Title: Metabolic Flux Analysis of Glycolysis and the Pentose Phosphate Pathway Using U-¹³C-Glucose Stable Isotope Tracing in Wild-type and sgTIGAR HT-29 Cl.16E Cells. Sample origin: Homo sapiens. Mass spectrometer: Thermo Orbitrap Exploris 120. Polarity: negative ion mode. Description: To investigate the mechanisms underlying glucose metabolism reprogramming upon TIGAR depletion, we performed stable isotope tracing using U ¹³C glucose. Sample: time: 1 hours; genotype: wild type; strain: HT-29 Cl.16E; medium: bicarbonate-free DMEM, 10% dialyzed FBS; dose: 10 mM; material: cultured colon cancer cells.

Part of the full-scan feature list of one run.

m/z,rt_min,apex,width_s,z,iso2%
714.9548,4.48,1.9e5,5,-,-
991.9300,4.48,1.9e5,2,-,-
721.9592,4.48,1.9e5,2,-,-
803.9621,4.48,4.7e5,2,-,-
836.9766,4.48,3.6e5,7,-,-
754.9733,4.49,3.5e5,9,-,-
897.9462,4.49,2.4e5,5,-,-
950.9279,4.49,1.8e5,4,-,-
672.9704,4.50,3.4e5,8,-,-
161.0455,4.50,2.9e5,6,-,-
114.0561,4.51,4.4e5,29,-,-
112.9225,4.51,2.1e5,8,-,-
443.1407,4.51,2.8e5,3,-,-
302.0647,4.51,2.0e5,3,-,-
730.0493,4.52,4.9e5,2,1,12
836.0136,4.52,3.4e5,2,-,-
335.1477,4.52,2.5e5,6,-,-
119.0170,4.52,1.4e6,4,1,4
648.0463,4.52,8.6e5,2,1,12
754.0104,4.52,4.8e5,2,-,-
196.9942,4.52,3.4e5,2,-,-
172.9578,4.52,2.4e5,2,-,-
918.0168,4.52,2.2e5,2,1,-
320.0340,4.52,1.8e6,3,1,5
402.0370,4.52,1.8e6,2,1,7
165.0404,4.52,1.2e6,2,-,-
484.0401,4.52,1.2e6,2,1,10
566.0432,4.52,1.0e6,3,1,13
159.0023,4.52,9.6e5,1,-,-
672.0075,4.52,4.7e5,2,1,-
590.0044,4.52,2.9e5,2,-,-
416.0527,4.52,2.0e5,4,-,-
238.0309,4.53,8.9e5,2,-,-
769.0214,4.53,3.2e5,2,-,-
687.0181,4.53,2.7e5,2,-,-
259.0912,4.53,2.6e5,5,-,-
745.0604,4.53,2.3e5,2,-,-
851.0243,4.53,2.0e5,2,-,-
334.0497,4.53,2.0e5,3,-,-
290.0882,4.53,1.9e5,3,-,-
137.0354,4.53,1.9e5,1,-,-
89.0244,4.53,9.2e5,8,-,-
417.0480,4.53,5.6e5,2,-,-
261.0526,4.53,5.3e5,2,-,-
335.0450,4.53,5.3e5,2,-,-
581.0539,4.53,4.9e5,2,-,-
499.0509,4.53,4.8e5,2,1,-
663.0570,4.53,4.4e5,2,1,18
85.0295,4.53,2.2e5,5,-,-
784.0323,4.53,2.2e5,2,-,-
229.0806,4.53,2.1e5,2,-,-
221.0307,4.54,1.7e6,2,1,29
159.0023,4.54,1.6e6,1,-,-
215.0649,4.54,1.6e6,2,1,7
85.0043,4.54,4.6e5,9,-,-
678.0678,4.54,2.0e5,2,-,-
253.0418,4.54,1.9e5,2,-,-
596.0643,4.54,1.9e5,1,-,-
201.0711,4.54,1.7e6,4,-,-
146.9660,4.54,1.4e6,2,-,-
203.0285,4.54,1.4e6,4,-,-
128.0353,4.54,1.3e6,1,-,-
196.9943,4.54,1.2e6,2,1,10
251.0762,4.54,1.2e6,2,1,6
185.0544,4.54,1.2e6,2,1,9
172.9579,4.54,6.7e5,2,-,-
178.9837,4.54,6.4e5,2,-,-
573.1153,4.54,5.2e5,4,-,-
177.0405,4.54,4.7e5,2,-,-
179.0561,4.54,4.6e5,7,-,-
280.0286,4.54,3.5e5,2,-,-
130.0510,4.54,3.1e5,4,-,-
173.0180,4.54,3.0e5,2,-,-
292.0650,4.54,2.5e5,2,-,-
124.0074,4.54,2.3e5,6,-,-
135.0299,4.55,1.0e6,2,1,-
170.0435,4.55,9.9e5,3,-,-
154.9474,4.55,9.4e5,2,-,-
137.0356,4.55,5.7e5,1,1,-
93.0458,4.55,4.8e5,3,-,-
152.9958,4.55,4.2e5,2,-,-
176.0441,4.55,3.6e5,2,-,-
251.0634,4.55,3.5e5,2,-,-
129.0194,4.55,3.4e5,2,-,-
136.0517,4.55,3.3e5,3,-,-
236.0653,4.55,2.7e5,3,-,-
293.0044,4.55,4.8e5,2,-,-
83.0251,4.55,3.2e5,12,-,-
570.0882,4.55,2.8e5,2,-,-
298.1297,4.55,2.2e5,5,-,-
72.0091,4.55,1.9e5,5,-,-
78.9590,4.55,1.9e5,3,-,-
155.0592,4.55,1.9e5,2,-,-
256.0915,4.56,1.8e6,2,1,-
363.1022,4.56,7.4e5,2,-,-
257.0755,4.56,5.1e5,2,-,-
295.1023,4.56,4.7e5,4,-,-
303.0810,4.56,4.3e5,2,-,-
413.0942,4.56,4.1e5,1,-,-
333.0917,4.56,3.2e5,2,-,-
510.0671,4.56,2.6e5,1,-,-
298.1021,4.56,2.3e5,2,-,-
324.0789,4.56,2.1e5,2,-,-
331.1137,4.56,2.0e5,2,-,-
487.1781,4.56,9.7e5,2,-,-
332.0898,4.56,5.5e5,2,-,-
499.2185,4.56,5.5e5,4,-,-
329.0871,4.56,5.2e5,3,-,-
231.0369,4.56,3.6e5,4,-,-
406.0819,4.56,2.7e5,2,-,-
428.0640,4.56,2.6e5,2,-,-
212.0289,4.57,5.9e5,4,-,-
269.0878,4.57,3.2e5,2,-,-
488.0850,4.57,2.4e5,2,-,-
656.1361,4.57,2.2e5,2,-,-
652.0910,4.57,2.0e5,2,-,-
203.0866,4.57,7.8e5,4,-,-
203.0205,4.57,6.3e5,4,-,-
574.1331,4.57,2.9e5,2,-,-
116.0717,4.57,2.8e5,29,-,-
205.0175,4.57,2.7e5,4,-,-
379.0523,4.57,2.5e5,1,-,-
314.1103,4.57,1.3e6,3,-,-
417.0980,4.57,3.7e5,3,-,-
82.0298,4.57,3.2e5,3,-,-
317.1262,4.57,3.1e5,2,1,-
488.1815,4.57,2.3e5,3,-,-
481.1640,4.58,1.9e6,2,1,12
395.1159,4.58,1.5e6,3,1,-
477.1191,4.58,1.2e6,3,1,5
101.0720,4.58,1.2e6,3,-,-
563.1671,4.58,1.1e6,2,1,-
731.2182,4.58,6.3e5,2,1,-
125.0357,4.58,6.2e5,3,-,-
813.2213,4.58,4.3e5,2,1,-
585.1489,4.58,3.5e5,2,-,-
985.3175,4.58,2.3e5,1,-,-
146.0590,4.58,1.0e6,4,1,-
84.0455,4.58,8.5e5,3,-,-
649.2151,4.58,7.0e5,2,1,-
503.1459,4.58,2.8e5,2,-,-
149.0752,4.58,2.4e5,3,-,-
150.0172,4.58,2.4e5,2,-,-
895.2240,4.58,2.2e5,2,-,-
645.1702,4.59,8.2e5,3,1,15
249.0469,4.59,7.8e5,5,-,-
727.1733,4.59,5.9e5,2,1,-
817.2662,4.59,3.7e5,2,-,-
134.0472,4.59,3.7e5,14,-,-
809.1765,4.59,3.6e5,3,1,-
899.2688,4.59,3.2e5,2,-,-
283.2643,4.59,2.5e5,22,-,-
99.0564,4.59,2.4e5,2,-,-
559.1221,4.59,8.9e5,3,1,-
391.0711,4.59,7.0e5,5,1,-
309.0681,4.59,6.8e5,4,1,-
331.0500,4.59,6.3e5,5,1,-
581.1041,4.59,4.9e5,3,-,-
335.0950,4.59,3.4e5,3,-,-
667.1521,4.59,3.1e5,3,-,-
98.0248,4.59,3.0e5,4,-,-
357.0768,4.59,2.8e5,4,-,-
641.1251,4.60,5.6e5,4,1,-
499.1011,4.60,5.0e5,3,1,-
663.1071,4.60,2.9e5,2,-,-
891.1791,4.60,2.2e5,2,-,-
413.0530,4.60,7.1e5,5,1,-
723.1283,4.60,3.9e5,4,-,-
555.0772,4.61,5.8e5,4,1,-
805.1313,4.61,2.4e5,2,1,-
829.0928,4.61,2.1e5,2,-,-
473.0741,4.61,5.7e5,5,1,-
495.0561,4.61,5.2e5,3,1,-
577.0592,4.62,4.6e5,3,-,-
637.0803,4.62,4.2e5,4,-,-
743.0447,4.62,3.6e5,3,-,-
719.0835,4.62,3.5e5,3,-,-
659.0624,4.62,2.5e5,3,-,-
661.0416,4.62,2.1e5,3,-,-
683.0233,4.62,2.7e5,3,-,-
825.0479,4.62,2.3e5,3,1,-
765.0265,4.62,1.9e5,3,-,-
143.9915,4.63,5.0e5,2,-,-
260.0234,4.63,2.8e5,2,-,-
469.0292,4.64,1.1e6,4,1,-
492.9905,4.64,3.4e5,3,1,-
116.9725,4.64,3.0e5,4,-,-
509.0217,4.64,2.8e5,3,1,-
551.0324,4.64,8.9e5,4,1,-
656.9967,4.64,7.1e5,3,1,-
633.0353,4.64,7.0e5,4,1,-
574.9935,4.64,5.8e5,3,1,-
738.9999,4.64,5.2e5,3,-,-
135.0302,4.64,4.2e5,2,-,-
345.0155,4.64,3.1e5,4,1,-
672.9707,4.64,2.0e5,3,1,-
194.9058,4.65,2.2e5,4,-,-
283.0286,4.65,2.0e5,5,-,-
85.0043,4.65,5.3e5,5,-,-
410.9873,4.65,4.6e5,3,-,-
